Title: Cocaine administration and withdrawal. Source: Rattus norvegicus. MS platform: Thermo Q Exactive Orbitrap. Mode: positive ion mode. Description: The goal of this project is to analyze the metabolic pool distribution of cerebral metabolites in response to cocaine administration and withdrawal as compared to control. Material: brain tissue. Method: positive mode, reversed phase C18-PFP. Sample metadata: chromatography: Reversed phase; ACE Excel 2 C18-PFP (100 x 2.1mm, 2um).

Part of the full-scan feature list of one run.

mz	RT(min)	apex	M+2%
243.1	3.01	3.3e4	-
605.8	3.01	3.2e4	-
926.6	3.01	3.1e4	-
838.5	3.01	3.0e4	-
836.1	3.01	2.8e4	-
747.5	3.01	2.8e4	-
279.2	3.02	9.3e4	-
617.8	3.02	7.9e4	-
598.6	3.02	6.8e4	-
636.1	3.02	6.6e4	-
743.3	3.02	6.2e4	-
280.2	3.02	6.2e4	-
753.7	3.02	5.8e4	-
812.2	3.02	5.7e4	-
583.5	3.02	4.6e4	-
476.1	3.02	4.4e4	-
947.9	3.02	4.3e4	-
873.2	3.02	3.5e4	-
880.9	3.02	3.3e4	-
892.1	3.02	3.2e4	-
568.9	3.02	3.2e4	-
248.2	3.02	3.0e4	-
889.8	3.02	2.9e4	-
94.3	3.02	2.9e4	-
216.2	3.03	9.1e4	-
629.4	3.03	5.7e4	-
683.3	3.03	5.1e4	-
807.6	3.03	4.6e4	-
926.0	3.03	4.4e4	-
622.5	3.03	3.6e4	-
627.9	3.03	3.4e4	-
625.6	3.03	2.8e4	-
684.8	3.03	1.1e5	-
628.9	3.03	8.2e4	-
762.5	3.03	7.6e4	-
767.1	3.03	6.5e4	-
603.2	3.03	5.9e4	-
215.2	3.03	5.7e4	-
808.7	3.03	5.5e4	-
861.7	3.03	5.2e4	-
971.6	3.03	4.2e4	-
900.7	3.03	3.8e4	-
333.2	3.03	3.7e4	-
904.1	3.03	3.7e4	-
317.2	3.03	3.6e4	-
657.0	3.03	3.3e4	-
766.0	3.03	3.1e4	-
678.3	3.03	3.0e4	-
703.3	3.04	5.6e4	-
757.1	3.04	5.3e4	-
204.2	3.04	5.2e4	-
462.3	3.04	4.6e4	-
612.7	3.04	3.8e4	-
721.2	3.04	3.5e4	-
658.0	3.04	3.4e4	-
573.4	3.04	3.4e4	-
779.3	3.04	3.2e4	-
225.3	3.04	3.2e4	-
913.2	3.04	3.0e4	-
572.4	3.04	3.0e4	-
472.2	3.04	2.9e4	-
744.4	3.05	1.3e5	-
604.0	3.05	1.1e5	-
897.4	3.05	9.8e4	-
346.2	3.05	8.8e4	-
692.3	3.05	7.9e4	-
347.2	3.05	5.9e4	-
328.0	3.05	5.3e4	-
703.1	3.05	5.2e4	-
732.0	3.05	5.1e4	-
687.0	3.05	3.9e4	-
725.6	3.05	3.8e4	-
348.2	3.05	3.8e4	-
349.2	3.05	3.4e4	-
682.0	3.05	3.3e4	-
571.5	3.05	3.2e4	-
358.3	3.05	5.0e4	-
634.4	3.05	4.7e4	-
575.9	3.05	4.4e4	-
784.8	3.05	4.2e4	-
721.7	3.05	3.5e4	-
676.3	3.05	3.5e4	-
273.2	3.05	3.3e4	-
751.1	3.05	2.8e4	-
548.5	3.06	1.0e5	-
211.2	3.06	8.0e4	-
707.6	3.06	6.5e4	-
772.9	3.06	5.6e4	-
777.0	3.06	5.1e4	-
719.0	3.06	5.0e4	-
783.7	3.06	4.6e4	-
765.3	3.06	4.1e4	-
981.8	3.06	4.0e4	-
650.1	3.06	3.7e4	-
274.2	3.06	3.5e4	-
718.2	3.06	3.5e4	-
960.4	3.06	3.2e4	-
781.8	3.06	3.1e4	-
627.5	3.06	3.0e4	-
313.1	3.06	3.0e4	-
776.4	3.07	7.7e4	-
784.2	3.07	7.5e4	-
854.7	3.07	7.1e4	-
780.4	3.07	5.6e4	-
547.5	3.07	3.7e4	-
278.2	3.07	3.6e4	-
143.2	3.07	3.6e4	-
839.0	3.07	3.6e4	-
819.4	3.07	3.1e4	-
597.2	3.07	2.9e4	-
649.4	3.07	7.2e4	-
550.4	3.07	4.2e4	-
696.0	3.07	3.0e4	-
578.7	3.08	8.8e4	-
980.9	3.08	6.9e4	-
821.5	3.08	6.1e4	-
411.4	3.08	4.3e4	-
618.4	3.08	3.9e4	-
867.4	3.08	3.8e4	-
473.4	3.08	3.7e4	-
845.5	3.08	2.9e4	-
812.9	3.09	1.3e5	-
981.4	3.09	1.2e5	-
788.3	3.09	8.9e4	-
980.6	3.09	8.1e4	-
741.8	3.09	6.1e4	-
332.2	3.09	4.3e4	-
551.4	3.09	2.8e4	-
742.7	3.09	9.5e4	-
348.3	3.09	8.2e4	-
585.8	3.09	7.4e4	-
536.5	3.09	5.3e4	-
459.3	3.09	5.2e4	-
621.9	3.09	4.8e4	-
675.0	3.09	4.5e4	-
856.2	3.09	4.4e4	-
803.3	3.09	4.0e4	-
481.4	3.09	3.6e4	-
931.5	3.09	3.5e4	-
782.4	3.09	3.3e4	-
774.4	3.10	9.7e4	-
622.9	3.10	7.2e4	-
877.3	3.10	5.3e4	-
766.5	3.10	4.9e4	-
802.4	3.10	4.7e4	-
738.0	3.10	4.5e4	-
830.0	3.10	4.5e4	-
764.5	3.10	4.2e4	-
841.8	3.10	3.2e4	-
675.4	3.10	2.9e4	-
760.7	3.11	1.2e5	-
853.8	3.11	8.4e4	-
702.2	3.11	7.6e4	-
619.9	3.11	7.0e4	-
848.7	3.11	5.3e4	-
826.7	3.11	4.6e4	-
818.9	3.11	4.5e4	-
777.7	3.11	4.2e4	-
816.9	3.11	3.9e4	-
352.3	3.11	3.4e4	-
554.0	3.11	3.3e4	-
637.7	3.11	3.3e4	-
844.7	3.11	2.9e4	-
732.1	3.11	1.3e5	-
606.1	3.11	8.4e4	-
852.6	3.11	4.2e4	-
618.0	3.11	4.1e4	-
816.1	3.11	4.1e4	-
833.3	3.11	3.0e4	-
828.9	3.12	7.8e4	-
790.1	3.12	4.9e4	-
822.5	3.12	4.7e4	-
835.1	3.12	3.2e4	-
997.7	3.12	3.2e4	-
378.1	3.13	8.5e4	-
763.4	3.13	6.1e4	-
734.3	3.13	4.9e4	-
711.8	3.13	4.5e4	-
825.3	3.13	3.1e4	-
703.6	3.13	3.1e4	-
611.4	3.13	3.0e4	-
726.6	3.13	8.9e4	-
684.3	3.13	7.7e4	-
798.7	3.13	7.7e4	-
567.7	3.13	7.4e4	-
636.6	3.13	6.1e4	-
785.6	3.13	5.2e4	-
639.0	3.13	4.8e4	-
659.3	3.13	4.3e4	-
759.9	3.13	4.2e4	-
652.3	3.13	3.7e4	-
783.5	3.13	3.6e4	-
611.0	3.13	3.5e4	-
882.3	3.13	3.2e4	-
863.8	3.13	3.1e4	-
658.2	3.13	3.0e4	-
454.9	3.14	1.0e5	-
156.1	3.14	9.7e4	-
564.4	3.14	8.9e4	25
798.2	3.14	7.1e4	-
707.8	3.14	6.6e4	-
862.2	3.14	6.0e4	-
805.1	3.14	5.7e4	-
380.2	3.14	5.3e4	-
404.9	3.14	4.8e4	-
830.2	3.14	4.8e4	-
691.9	3.14	4.8e4	-
881.7	3.14	4.6e4	-
827.8	3.14	4.4e4	-
671.8	3.14	4.2e4	-
769.0	3.14	3.9e4	-
865.9	3.14	3.8e4	-
864.7	3.14	3.7e4	-
778.9	3.14	3.5e4	-
994.3	3.14	3.5e4	-
298.3	3.14	3.4e4	-
921.4	3.14	3.4e4	-
640.0	3.14	3.4e4	-
992.6	3.14	3.2e4	-
924.2	3.14	3.0e4	-
926.9	3.14	2.9e4	-
885.2	3.14	2.9e4	-
807.3	3.14	2.8e4	-
138.2	3.15	9.4e4	-
759.4	3.15	5.0e4	-
890.2	3.15	4.9e4	-
850.5	3.15	4.3e4	-
822.2	3.15	4.2e4	-
794.3	3.15	4.1e4	-
842.2	3.15	4.0e4	-
767.7	3.15	3.9e4	-
846.0	3.15	3.6e4	-
820.5	3.15	3.6e4	-
657.4	3.15	3.5e4	-
570.7	3.15	3.4e4	-
734.7	3.15	3.4e4	-
273.2	3.15	3.4e4	-
859.4	3.15	3.0e4	-
548.6	3.15	2.9e4	-
568.9	3.15	8.9e4	-
694.9	3.15	8.7e4	-
753.1	3.15	7.7e4	-
748.2	3.15	7.1e4	-
894.7	3.15	7.0e4	-
837.0	3.15	5.3e4	-
773.4	3.15	5.1e4	-
803.9	3.15	4.2e4	-
848.3	3.15	4.1e4	-
835.8	3.15	3.9e4	-
346.3	3.15	3.8e4	-
588.4	3.15	3.8e4	-
943.3	3.15	3.7e4	-
585.0	3.15	2.9e4	-
619.2	3.15	2.9e4	-
708.3	3.16	7.4e4	-
293.2	3.16	5.7e4	-
716.1	3.16	5.6e4	-
725.9	3.16	4.6e4	-
506.3	3.16	3.6e4	-
793.5	3.16	3.5e4	-
943.6	3.16	3.4e4	-
226.2	3.16	3.2e4	-
715.0	3.16	2.8e4	-
751.7	3.17	1.2e5	-
719.7	3.17	9.0e4	-
895.3	3.17	6.0e4	-
188.1	3.17	5.4e4	-
564.0	3.17	5.1e4	-
584.5	3.17	4.8e4	-
597.3	3.17	4.6e4	-
754.7	3.17	4.3e4	-
728.0	3.17	3.2e4	-
92.6	3.17	3.0e4	-
720.5	3.17	7.7e4	-
959.5	3.17	5.9e4	-
594.3	3.17	5.8e4	-
561.8	3.17	3.6e4	-
960.2	3.17	3.3e4	-
614.8	3.17	3.0e4	-
720.0	3.18	8.5e4	-
770.1	3.18	6.6e4	-
982.3	3.18	5.9e4	-
442.2	3.18	4.2e4	-
981.3	3.18	3.8e4	-
688.1	3.18	3.4e4	-
769.6	3.19	9.0e4	-
753.7	3.19	4.7e4	-
981.9	3.19	4.3e4	-
826.2	3.19	4.1e4	-
228.1	3.19	4.1e4	-
360.3	3.19	3.3e4	-
690.7	3.19	3.3e4	-
277.1	3.19	3.3e4	-
733.1	3.19	2.8e4	-
359.3	3.20	3.5e4	-
731.9	3.20	3.1e4	-
587.9	3.20	1.3e5	-
901.4	3.20	4.7e4	-
815.6	3.20	4.6e4	-
525.4	3.20	4.4e4	-
792.1	3.20	4.1e4	-
503.3	3.20	3.5e4	-
912.6	3.20	3.2e4	-
747.5	3.20	2.9e4	-
588.5	3.21	6.3e4	-
874.2	3.21	4.6e4	-
176.1	3.21	3.4e4	-
791.5	3.21	3.2e4	-
914.9	3.21	3.1e4	-
583.3	3.22	1.1e5	-
762.9	3.22	1.1e5	-
785.4	3.22	1.0e5	25
621.4	3.22	5.2e4	-
881.2	3.22	4.9e4	-
874.7	3.22	4.3e4	-
723.3	3.22	3.9e4	-
792.7	3.22	3.6e4	-
612.0	3.22	3.3e4	-
712.2	3.22	3.2e4	-
606.2	3.22	2.9e4	-
582.6	3.22	2.8e4	-
159.1	3.23	1.1e5	-
770.8	3.23	8.4e4	-
698.1	3.23	7.2e4	17
219.0	3.23	5.2e4	-
361.2	3.23	4.4e4	-
362.3	3.23	3.6e4	-
378.1	3.23	3.3e4	-
850.2	3.23	3.2e4	-
241.1	3.23	5.8e4	-
905.0	3.23	5.3e4	-
250.1	3.23	4.4e4	-
704.7	3.23	4.3e4	-
617.0	3.23	3.8e4	-
729.7	3.23	3.8e4	-
232.1	3.23	3.7e4	-
761.5	3.23	3.3e4	-
907.5	3.23	3.1e4	-
784.7	3.23	3.0e4	-
776.0	3.23	2.8e4	-
809.6	3.23	2.8e4	-
599.4	3.24	1.3e5	-
905.7	3.24	5.5e4	-
672.1	3.24	4.3e4	-
923.8	3.24	4.1e4	-
710.0	3.24	3.5e4	-
938.7	3.24	3.3e4	-
495.2	3.24	7.9e4	-
496.2	3.24	4.6e4	-
762.6	3.24	4.0e4	-
911.5	3.24	3.2e4	-
648.2	3.24	2.9e4	-
664.2	3.25	6.0e4	-
892.9	3.25	5.2e4	-
665.0	3.25	4.3e4	-
315.2	3.26	7.9e4	-
746.0	3.26	3.2e4	-
994.7	3.27	7.0e4	-
638.5	3.27	5.3e4	-
316.2	3.27	4.5e4	-
902.8	3.27	1.2e5	-
860.6	3.27	5.2e4	-
639.5	3.27	3.9e4	-
328.2	3.27	3.5e4	-
80.3	3.27	3.1e4	-
128.2	3.27	2.8e4	-
145.2	3.28	1.3e5	-
194.1	3.28	7.9e4	-
888.7	3.28	4.9e4	-
162.1	3.28	4.5e4	-
763.9	3.28	2.9e4	-
177.0	3.29	4.9e4	-
744.1	3.29	3.7e4	-
209.0	3.29	3.4e4	-
248.1	3.30	1.0e5	-
759.4	3.30	7.1e4	-
212.9	3.30	5.3e4	-
192.1	3.30	4.8e4	-
764.8	3.30	3.5e4	-
743.7	3.30	4.5e4	-
547.1	3.30	4.4e4	-
569.4	3.30	3.1e4	-
253.2	3.30	3.0e4	-
247.2	3.30	2.8e4	-
798.1	3.31	5.5e4	-
789.3	3.31	4.1e4	-
462.4	3.32	6.3e4	-
463.4	3.32	4.7e4	-
632.5	3.32	3.4e4	-
442.2	3.32	2.9e4	-
635.9	3.33	4.5e4	-
211.0	3.33	4.2e4	-
818.4	3.34	4.7e4	-
813.6	3.34	4.3e4	-
701.1	3.35	6.8e4	-
173.0	3.35	6.0e4	-
925.2	3.35	5.9e4	-
682.4	3.35	4.9e4	-
301.0	3.35	4.3e4	-
814.5	3.35	3.9e4	-
